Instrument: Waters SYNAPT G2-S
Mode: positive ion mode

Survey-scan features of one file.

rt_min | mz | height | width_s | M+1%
8.75 | 556.441 | 1.2e4 | 4 | 28
8.77 | 512.415 | 1.4e4 | 4 | 27
8.77 | 468.389 | 1.4e4 | 3 | 21
8.77 | 524.370 | 1.3e4 | 6 | 25
8.79 | 363.310 | 1.9e4 | 4 | -
8.79 | 407.336 | 1.2e4 | 4 | 24
8.86 | 269.099 | 1.2e4 | 5 | 20
8.95 | 388.393 | 1.0e4 | 5 | 28
9.12 | 792.589 | 1.0e4 | 6 | 55
9.31 | 726.534 | 1.0e4 | 7 | 44
9.33 | 682.509 | 1.1e4 | 8 | 41
9.33 | 391.341 | 9.8e3 | 4 | 22
9.33 | 638.482 | 9.1e3 | 7 | 39
9.44 | 522.596 | 9.2e3 | 11 | 38
9.66 | 601.437 | 9.3e3 | 5 | -
9.98 | 429.240 | 4.5e4 | 5 | 23
9.98 | 413.266 | 4.3e4 | 5 | 25
9.98 | 393.297 | 1.5e4 | 4 | 22
10.31 | 681.492 | 1.0e4 | 3 | 68
10.35 | 659.479 | 1.2e4 | 4 | 67
10.37 | 637.467 | 1.5e4 | 4 | 66
10.38 | 615.453 | 1.5e4 | 4 | 68
10.40 | 593.440 | 1.6e4 | 4 | 60
10.40 | 457.271 | 1.1e4 | 17 | 31
10.42 | 571.428 | 1.4e4 | 4 | 65
10.45 | 549.414 | 1.2e4 | 4 | 53
10.47 | 527.401 | 1.0e4 | 5 | 58
10.51 | 441.297 | 1.3e4 | 15 | 30
10.69 | 826.625 | 9.6e3 | 10 | 53
10.72 | 509.324 | 4.8e4 | 4 | 28
10.72 | 493.350 | 2.5e4 | 4 | 26
10.72 | 327.253 | 1.3e4 | 4 | 19
10.72 | 488.394 | 1.1e4 | 4 | 26
10.75 | 782.598 | 1.1e4 | 9 | 47
10.82 | 738.572 | 9.3e3 | 11 | 47
11.51 | 685.435 | 1.4e4 | 8 | 40
11.51 | 701.409 | 1.2e4 | 8 | 46
11.53 | 663.453 | 1.6e4 | 8 | 45
11.67 | 537.354 | 1.0e5 | 5 | 27
11.67 | 521.380 | 3.8e4 | 5 | 28
11.67 | 516.425 | 2.3e4 | 5 | 31
11.67 | 355.284 | 1.7e4 | 5 | 20
12.21 | 550.628 | 6.2e4 | 14 | 38
12.66 | 816.589 | 1.5e4 | 23 | 53
12.83 | 818.605 | 5.6e4 | 15 | 49
12.90 | 792.589 | 3.0e5 | 15 | 48
12.90 | 814.571 | 2.5e4 | 14 | 50
12.90 | 830.545 | 2.1e4 | 13 | 49
13.10 | 230.890 | 3.0e4 | 3 | -
13.10 | 214.917 | 2.7e4 | 3 | -
13.10 | 246.862 | 9.0e3 | 3 | -
13.10 | 232.890 | 9.0e3 | 3 | -
13.20 | 1039.340 | 3.0e4 | 6 | -
13.20 | 1169.321 | 2.9e4 | 6 | 45
13.20 | 1097.718 | 2.7e4 | 8 | -
13.20 | 1170.451 | 2.4e4 | 6 | -
13.20 | 1112.373 | 1.7e4 | 5 | -
13.20 | 1036.584 | 1.5e4 | 5 | 102
13.20 | 1040.064 | 1.4e4 | 7 | -
13.20 | 1169.389 | 1.3e4 | 7 | 113
13.22 | 1101.375 | 2.8e4 | 5 | -
13.22 | 984.854 | 2.7e4 | 5 | -
13.22 | 1097.601 | 2.7e4 | 7 | -
13.22 | 1097.546 | 2.3e4 | 6 | -
13.22 | 985.435 | 2.0e4 | 4 | -
13.22 | 982.434 | 1.8e4 | 4 | -
13.22 | 1100.605 | 1.6e4 | 8 | 79
13.22 | 985.643 | 1.6e4 | 4 | -
13.22 | 1166.324 | 1.5e4 | 5 | -
13.22 | 1101.949 | 1.3e4 | 7 | -
13.22 | 1101.658 | 1.3e4 | 6 | -
13.22 | 982.219 | 1.3e4 | 6 | -
13.22 | 1170.577 | 9.4e3 | 6 | -
13.23 | 1169.969 | 2.0e4 | 8 | -
13.23 | 1036.687 | 1.6e4 | 5 | -
13.23 | 1039.396 | 1.2e4 | 5 | -
13.23 | 1166.157 | 8.6e3 | 5 | -
